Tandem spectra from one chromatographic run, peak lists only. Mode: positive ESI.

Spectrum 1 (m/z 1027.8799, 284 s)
343.2953|100
240.2325|75
685.5826|25
344.2987|23
686.5872|18
241.2384|10
343.2188|8
359.2223|6
387.2037|6
345.2936|6
859.4640|6
301.3136|5
307.2722|5
395.2417|5
729.4182|5
687.6057|4

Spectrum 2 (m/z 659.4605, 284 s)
365.2763|100
366.2849|30
262.2148|14
307.2687|9
241.2444|8
240.2328|6
366.3330|6
190.1223|5
295.2295|5
309.2829|5
367.3068|5
657.3520|4
332.1517|4
521.3218|3

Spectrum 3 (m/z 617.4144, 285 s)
365.2765|100
366.2751|27
240.2294|16
307.2696|12
308.2791|6
102.0650|5
383.2213|5
187.1418|4
211.9297|4
262.2173|3
361.0742|3
367.2690|3
359.2522|3
343.3013|3
267.1174|3
110.0573|3

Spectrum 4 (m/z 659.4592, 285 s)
365.2765|100
366.2782|13
307.2710|12
240.2320|9
135.0783|6
656.4362|6
485.3105|5
163.0697|5
507.3315|5
421.2720|4
241.2287|4
148.0816|4
336.1707|4
364.1909|4
260.1762|4
291.1614|4
367.2870|3

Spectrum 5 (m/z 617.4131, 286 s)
365.2756|100
366.2765|24
307.2740|14
305.2090|11
262.2113|10
240.2289|9
361.2421|6
215.0932|6
283.1525|5
508.3164|5
206.1328|5
600.3550|5
404.2514|5
181.1206|5
249.1546|5
126.0474|5
240.1953|5
223.2421|4
163.1052|4
443.2462|4
131.0793|4
219.1296|4

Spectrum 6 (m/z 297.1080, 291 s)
257.2530|100
161.1290|89
259.2117|86
219.2077|72
295.2185|67
123.0797|61
111.0793|60
195.1774|60
152.1120|59
279.2314|58
295.1357|58
279.1938|56
233.2225|54
265.1787|52
171.1301|51
153.1581|48
249.2165|47
237.2263|46
237.0940|45
177.1608|44
295.2383|44
237.0758|41

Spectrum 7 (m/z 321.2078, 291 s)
95.0838|100
149.1013|43
223.0903|42
98.1113|39
304.2552|39
217.1171|34
197.8934|32
245.1447|31
205.0860|31
303.2799|30
305.2183|29
257.1938|27
302.2682|26
303.2361|23
319.2431|22
285.1714|21
219.0975|13

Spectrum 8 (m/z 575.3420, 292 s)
299.1646|100
302.2670|46
300.1688|18
266.2479|10
104.9597|8
301.1752|8
249.2012|6
250.1805|6
317.1798|6
213.1084|6
166.0869|5
183.0952|5
326.1474|5
141.0984|5
385.1776|5
284.2515|5
541.3505|5
340.1320|5
173.1313|4
317.1149|4
277.1827|4
295.1805|4

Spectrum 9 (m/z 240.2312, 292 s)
240.2293|100
105.0298|13
167.0885|6
93.0432|4
181.0791|3

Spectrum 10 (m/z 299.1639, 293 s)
257.2505|100
265.1921|88
95.0849|79
99.0378|74
183.1332|67
103.0726|56
179.1828|55
155.1387|54
101.0633|53
81.0668|51
237.2176|51
177.1100|48
279.2260|48
280.1961|48
151.1463|47
99.0740|44
275.2711|35
173.0911|11

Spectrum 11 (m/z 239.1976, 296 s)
239.1990|100
163.0843|9
221.1588|8
183.1785|8
181.1008|7
109.0977|7

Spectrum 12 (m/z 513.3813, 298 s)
217.2173|100
155.1781|33
239.1960|16
85.1026|15
218.2229|14
99.1147|7
171.1341|7
313.0478|7
83.0828|6
115.1390|6
178.0637|6
211.1695|5
184.0841|5
291.2483|5
268.1535|5
85.0624|5
258.2366|4
113.1348|4
172.1452|4
125.0984|4
453.3176|4
230.0995|4

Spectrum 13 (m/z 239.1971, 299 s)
239.1961|100
163.0765|42
183.1718|23
181.0868|13
155.0763|12
95.0837|8

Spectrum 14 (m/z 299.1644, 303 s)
299.1683|100
257.1872|21
117.0569|16
245.2182|16
167.0635|16
283.2592|15
280.2626|15
111.1143|14
193.1900|13
181.1212|13
198.1863|12
280.2004|12
195.1043|11
279.1719|11
154.0880|10
257.2446|10
227.1261|10
240.2311|9
245.1881|8
163.1707|6

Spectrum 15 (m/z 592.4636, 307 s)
316.2823|100
280.2633|35
298.2729|23
317.2049|21
299.1649|17
351.1553|14
111.1136|13
207.1389|9
128.1173|9
282.2830|8
249.1472|8
165.1239|8
223.1383|8
181.0868|8
207.1701|8
263.2534|8
191.1763|8
101.0687|7
179.0493|7
241.1616|7
209.1145|7
275.0840|7

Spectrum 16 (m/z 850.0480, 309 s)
808.0022|100
850.0504|40
299.1664|19
808.9999|14
675.9876|12
543.9625|6
575.3660|5
523.9578|4
563.9724|3
299.9254|3

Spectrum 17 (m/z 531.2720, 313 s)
119.0844|100
531.2719|24
120.0852|18
263.1249|17
133.0658|14
397.2044|11
411.1775|7
307.1146|6
135.0795|4
171.1158|3
91.0513|3
351.1942|3
243.1136|3
251.1384|3
279.1187|3

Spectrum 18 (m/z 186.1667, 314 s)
128.1057|100
186.1676|23
182.1496|16
154.1201|13
114.0888|12
142.1186|8
168.1398|8
125.0946|7
101.0800|7
146.9637|6
157.1463|6
140.1012|5
184.1820|5
126.0931|5
100.0714|5
156.1362|5
170.1523|5
143.1225|4

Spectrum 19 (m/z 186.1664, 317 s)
128.1063|100
142.1207|67
186.1669|42
156.1354|20
184.1681|19
170.1535|14
135.0830|13
168.1429|12
114.0865|11
99.0755|10
128.0016|9
143.1284|9
154.1212|8
105.0724|8
183.1620|7
115.0876|6

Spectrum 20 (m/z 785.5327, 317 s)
268.2617|100
371.3274|66
269.2678|19
372.3322|6

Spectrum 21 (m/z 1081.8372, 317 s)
268.2617|100
371.3253|56
741.6447|21
269.2700|12
372.3333|10
742.6454|10
270.2724|4
743.6469|3

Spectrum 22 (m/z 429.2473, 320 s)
349.2926|100
195.1201|89
350.3018|14
177.1045|9
427.2946|8
111.0798|8
89.0634|8
196.1241|7
351.3082|7
125.0907|7
325.2375|6
293.2029|6
261.1645|6
349.2500|6
352.1455|5
413.2976|5
365.2253|5
161.1020|4
409.1522|4
214.1612|4
275.0891|3
294.1654|3

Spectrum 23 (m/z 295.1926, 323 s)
277.2132|100
295.1949|73
239.1212|46
133.1003|42
278.2253|34
189.1165|33
167.1383|28
133.0659|25
250.2241|23
97.0633|22
161.1007|20
204.1335|20
259.2070|19
163.1079|17
179.0620|17
185.1366|17
279.2157|16
111.0784|15
190.1157|15
221.1454|15
261.2123|15
192.1119|13

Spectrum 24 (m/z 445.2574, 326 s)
305.2681|100
306.2758|31
349.2939|15
151.0972|13
132.1017|13
195.1210|13
231.0467|6
152.0989|5
397.1812|4
243.1618|4
379.2993|4
119.0874|3
133.0871|3
351.1549|3
139.0502|3
89.0607|3
350.3121|3

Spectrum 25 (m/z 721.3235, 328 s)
327.2499|100
407.2068|55
328.2535|18
408.2098|13
337.1023|8
409.2072|3

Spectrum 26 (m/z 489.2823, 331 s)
349.2946|100
195.1203|23
350.2980|22
410.3468|12
393.3164|6
407.3315|5
429.2541|4
133.0875|4
431.2570|3
89.0565|3
165.0939|3

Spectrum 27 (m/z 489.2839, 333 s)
349.2947|100
393.3202|36
410.3489|22
350.2994|18
195.1223|14
239.1474|7
411.3479|6
133.0844|6
243.2306|4
429.2499|3
394.3233|3

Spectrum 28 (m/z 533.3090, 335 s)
393.3204|100
454.3740|39
394.3248|30
437.3471|21
239.1475|14
199.2015|7
455.3746|7
133.0840|6
177.1100|6
395.3368|5
438.3550|5
473.2816|5
89.0571|5
283.1756|4
240.1561|4

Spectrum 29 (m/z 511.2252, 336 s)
511.2274|100
431.2725|75
432.2789|21
429.3192|15
251.0787|14
387.2401|9
274.1789|8
317.2007|8
433.2762|8
207.0511|8
233.0732|7
255.1598|7
240.1656|6
376.3031|5
211.1378|5
405.2450|5
106.0687|5
388.2522|5
107.0810|5
133.0822|4
181.0812|4
283.1801|4

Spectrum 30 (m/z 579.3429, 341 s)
577.3932|100
503.3536|39
481.3722|30
498.4011|29
482.3784|15
133.0878|8
499.4065|8
89.0600|5
327.1983|4
277.2218|4
199.2038|3
500.4054|3

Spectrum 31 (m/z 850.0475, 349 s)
807.9967|100
850.0441|41
675.9731|11
767.5260|11
809.0139|10
523.9488|10
248.9196|8
227.9282|7
339.9337|7
451.9572|6
676.9821|5
299.9216|5
347.9898|5
236.9576|5
247.9310|5
471.9698|4
655.9641|4
319.9272|4
384.3244|4
667.3464|4
810.0227|4
582.2955|4

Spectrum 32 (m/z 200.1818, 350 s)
128.1044|100
182.1562|61
187.1061|36
197.1708|31
142.1224|29
156.1355|29
181.1558|27
200.1803|25
163.1496|20
196.1700|18
101.0811|16
104.0662|16
171.1662|15
129.1065|15
185.1753|12
161.1086|11
114.0891|10
143.1273|10
181.1154|10

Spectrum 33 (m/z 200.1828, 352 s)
128.1046|100
142.1197|66
200.1830|65
170.1495|45
181.1249|42
163.1495|41
198.1844|38
170.1656|34
182.1449|33
112.0819|31
161.1247|29
171.1345|27
156.0894|25
196.1585|25
154.1126|22
181.1644|21
187.1077|20
156.1368|19
197.1704|15

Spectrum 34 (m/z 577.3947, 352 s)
577.3881|100
169.0720|3
175.1123|2
223.1227|2
327.1991|2
381.2287|2
195.1188|2
287.1851|2
177.1139|2
197.1158|2
400.2612|2
275.1133|2
255.2348|2
125.0953|2
295.2261|2
221.1298|2
221.1455|2
520.3311|2
329.1068|2
275.0517|2
281.1732|2
285.2294|1

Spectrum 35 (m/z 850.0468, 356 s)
808.0052|100
850.0522|47
808.9976|25
675.9818|17
543.9564|6
471.9646|4
227.9255|4
431.9469|4
319.9301|4
676.9789|3
411.9337|3
429.3236|3
228.9078|3

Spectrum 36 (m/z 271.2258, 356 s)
271.2226|100
253.1912|30
179.1475|28
183.0994|24
183.1324|22
161.1348|22
151.1512|17
201.1501|17
97.0995|17
125.1267|16
191.1805|15
217.1946|13
233.1861|13
253.1501|13
236.2228|13
189.0930|11
229.2264|11
253.2288|9
253.8664|4

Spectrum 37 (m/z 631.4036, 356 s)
327.1948|100
328.2059|25
329.1907|10
253.2163|6
613.4379|6
131.0907|6
631.4017|5
335.3846|5
368.2193|5
295.3038|5
339.2282|4
185.0212|4
497.3260|4
127.1098|4
283.2156|4
187.0954|4
335.2307|4
246.1067|3
259.2353|3
405.3107|3
570.4607|3
318.1893|3

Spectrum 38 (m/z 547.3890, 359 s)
547.3815|100
468.3871|60
451.3575|34
255.2273|16
195.1113|14
89.0629|13
103.0787|11
219.2175|11
470.3998|11
257.2467|11
381.2453|11
353.2231|10
408.3469|10
151.1122|10
153.0950|10
227.1727|10
452.3698|10
238.2317|9
530.3524|9
275.1552|9
171.1140|8
313.2116|8

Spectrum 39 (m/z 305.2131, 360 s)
212.2411|100
91.0523|91
179.0728|75
305.2116|65
97.0993|56
128.1472|55
97.0613|54
207.1180|49
180.0744|47
125.1328|45
111.1138|41
261.2580|39
167.1109|38
219.1799|37
290.1782|34
81.0626|31
165.0580|28
287.1628|27
239.1282|27
152.0427|25
303.2632|25
85.0985|23

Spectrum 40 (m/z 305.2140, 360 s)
97.1034|100
179.0732|100
305.2101|99
139.1433|83
112.1192|74
193.0901|74
91.0601|73
99.1184|72
209.1355|68
151.0943|61
221.1272|55
85.0976|54
165.0527|51
271.2376|50
124.1153|45
91.0453|40
261.2123|40
167.1436|35
251.0767|33
303.2573|32
289.2232|20

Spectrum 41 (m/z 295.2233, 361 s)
295.2214|100
171.1799|39
207.1753|37
99.0781|33
135.1139|29
213.1442|27
293.2170|26
255.2297|24
277.2198|23
85.0267|21
133.0991|20
158.1038|20
219.2112|20
276.2074|20
131.0867|19
241.1976|19
259.2032|19
151.1099|18
275.1947|17
157.0996|17
209.1240|16
259.1701|14

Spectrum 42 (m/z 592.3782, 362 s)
512.4162|100
513.4141|63
89.0587|56
495.3802|50
239.1402|27
157.1004|25
109.1006|23
131.0764|22
299.1259|22
251.1265|21
261.1504|21
166.0927|20
273.1768|19
284.2200|19
289.2153|18
227.1257|18
119.0843|17
327.2002|17
254.2416|17
477.3800|17
251.0539|16
413.2747|16

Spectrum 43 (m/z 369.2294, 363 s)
107.0697|100
187.0279|24
268.2632|16
289.2751|10
205.0408|6
327.1957|5
258.2028|4
331.2959|3
277.2173|3

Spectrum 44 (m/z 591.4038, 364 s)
591.4064|100
512.4096|50
513.4258|13
533.3475|11
177.1151|8
152.0998|8
159.0765|8
237.1449|8
93.0719|7
495.3865|7
195.1046|7
255.2377|7
345.2443|7
536.3411|7
91.0409|6
291.1932|6
356.2527|6
391.3431|6
154.0206|6
163.0696|6
125.0895|6
327.2156|6

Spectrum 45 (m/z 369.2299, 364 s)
107.0694|100
268.2618|16
289.2687|12
327.1927|10
187.0257|9
367.2160|6
323.2133|5
184.0764|5
309.1758|4
173.1352|4
187.0838|4
350.2325|4
353.2466|4
231.1094|3
264.2335|3
280.2943|3
177.1292|3
235.2155|3
304.1955|3
239.0927|3

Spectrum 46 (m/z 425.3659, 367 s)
322.3104|100
307.2626|33
163.0784|25
383.1906|23
379.1812|22
361.1711|16
141.0918|14
211.1025|13
98.0598|12
362.1788|12
181.1721|12
323.3353|11
343.1605|11
179.0740|11
339.2558|11
354.2124|10
286.1718|10
160.9618|9
380.1889|8
223.1353|8
402.1972|8
324.3278|8

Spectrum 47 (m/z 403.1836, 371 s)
163.0742|100
281.2433|16
164.0791|12
105.0312|5
282.2508|4
177.1596|4
201.1765|3
325.2709|3
111.0841|3

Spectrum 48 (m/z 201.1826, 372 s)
201.1816|100
165.1670|21
109.0981|15
101.0572|11
149.1218|10
95.0846|10

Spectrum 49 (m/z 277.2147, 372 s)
277.2123|100
151.1094|94
161.1416|38
135.0805|31
210.1590|30
180.1064|30
199.1467|26
231.2022|25
165.1568|22
181.1212|18
153.0919|17
95.0833|17
249.2266|11

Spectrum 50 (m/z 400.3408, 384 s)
400.3458|100
296.2923|46
283.2622|32
297.2984|23
281.2408|21
239.2346|13
282.2503|12
275.2637|11
165.0883|8
162.1136|8
144.1010|8
398.3006|8
231.1275|6
269.2379|6
237.2233|6
319.2309|6
323.2512|6
344.0864|6
341.2508|6
239.1583|5
188.0349|5
221.2262|5

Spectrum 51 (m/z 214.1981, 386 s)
214.2011|100
128.1066|66
161.1284|57
210.1848|53
196.1678|43
86.1030|38
212.1890|34
168.1359|31
211.1774|30
114.0949|29
156.1416|29
126.0936|23
187.1125|22
142.1245|18
156.0684|18
140.1076|15
182.1477|12
169.1356|11
187.2077|7

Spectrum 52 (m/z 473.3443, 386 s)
473.3428|100
471.3911|9
453.3372|6
195.1226|5
221.1368|5
222.1240|4
470.3933|4
217.1440|4
283.1837|4
310.2690|4
209.1172|4
354.3420|4
391.3587|4
330.1941|4
455.3586|4
205.1230|3
372.2073|3
471.2326|3
471.3320|3
184.0727|3
454.3039|3
375.1761|3

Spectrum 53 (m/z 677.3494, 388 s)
677.3502|100
557.4027|14
558.4044|4
597.4556|3
575.4002|2
675.3632|2
211.1476|2
378.2579|2
283.1101|2
380.2426|2
559.4165|2
368.1892|2
418.3071|1
217.2016|1
191.1060|1
660.6569|1
171.1193|1
514.3565|1
574.3849|1
474.2852|1
97.0646|1
375.2040|1

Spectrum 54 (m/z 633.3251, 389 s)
633.3245|100
553.4333|20
513.3741|12
554.4287|8
177.1124|7
239.0883|4
184.0692|3
308.2351|3
283.1176|3
239.1584|3
271.2690|3
156.1078|3
111.0800|3
553.3669|2
209.1572|2
335.1353|2
550.3531|2
514.3662|2
265.0979|2
401.2455|2
529.3709|2
183.0988|2

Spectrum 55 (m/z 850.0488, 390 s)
808.0011|100
850.0439|29
471.2340|18
675.9852|17
808.9951|17
369.2989|9
325.2704|7
326.2802|6
543.9589|5
563.9598|4
451.9493|4
228.9060|4
753.5151|4
299.9264|4
370.3001|4
810.0091|4
676.0372|4
773.5145|3
249.1352|3
340.9252|3
348.9689|3
655.9797|3

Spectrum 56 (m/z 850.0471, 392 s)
808.0075|100
850.0596|38
471.2359|22
809.0128|20
676.0014|14
369.2981|13
751.5082|7
405.2205|7
325.2726|7
472.2451|7
451.9615|6
359.9443|5
753.5215|5
326.2760|5
810.0229|5
248.9181|4
563.9691|4
238.9637|4
449.2594|4
583.9873|4
344.9317|4
245.9394|4

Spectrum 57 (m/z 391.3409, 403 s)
195.1275|100
89.0618|90
133.0892|84
97.0998|41
177.1139|32
196.1312|31
151.1061|29
347.2984|27
285.2564|24
304.2584|21
134.0957|19
101.0415|19
127.1534|18
191.1886|18
329.2951|15
178.1279|15
331.2872|14
197.2302|13
251.1336|13
309.2088|13
269.2057|13
333.2646|13

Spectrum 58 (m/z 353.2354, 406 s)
351.2452|100
99.1146|21
85.0890|14
109.0641|9
335.2939|9
353.2315|9
331.2949|9
335.1851|8
141.1310|8
155.1772|8
170.1994|8
123.1127|8
293.1379|8
274.2499|7
142.9968|7
351.3024|6
335.2560|6
307.1818|5
271.1934|4

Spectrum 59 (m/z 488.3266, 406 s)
391.3397|100
408.3625|19
195.1218|13
392.3493|11
409.3761|9
177.1163|7
393.3452|6
345.2112|5
133.0841|5
347.3194|5
220.0551|4
391.3864|4
109.1033|4
237.1952|4
136.0623|4
197.2319|4
89.0591|3
309.1402|3
471.3024|3

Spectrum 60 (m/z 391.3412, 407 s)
195.1205|100
89.0594|42
151.0932|34
177.1092|31
209.1561|18
133.0886|17
228.9778|15
293.2108|14
389.2202|14
229.1752|14
323.2242|13
237.1478|13
107.0677|13
375.4033|11
150.0257|11
377.3187|11
311.2392|10
295.2517|10
117.0492|9
253.0670|7
347.3054|6
196.1222|5

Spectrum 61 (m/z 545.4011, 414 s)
545.4011|100
487.2952|36
375.1714|21
431.2403|10
263.0478|9
319.1077|9
488.3008|7
376.1777|4
320.1159|3
432.2366|3
177.1596|2
542.5123|1
405.3151|1
543.3833|1
526.3775|1
201.1714|1
105.0712|1
236.1689|1
264.0403|1
494.3382|1
542.4645|1
214.1456|1

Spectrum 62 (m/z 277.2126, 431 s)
123.0920|100
139.0611|82
204.0915|65
189.1591|64
178.1655|58
120.0421|56
97.0980|54
138.0481|54
219.1712|49

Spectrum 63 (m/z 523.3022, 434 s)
383.3118|100
463.2701|55
384.3149|21
464.2745|10
443.3123|10
441.3546|7
385.3158|5
485.2547|4
465.2710|4

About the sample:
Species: Homo sapiens
Instrument: maXis
Preparation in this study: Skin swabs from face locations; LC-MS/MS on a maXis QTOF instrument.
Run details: time: day 1, 0 hours after first use; material: facial skin swab; treatment: Colgate facial cleanser
Project: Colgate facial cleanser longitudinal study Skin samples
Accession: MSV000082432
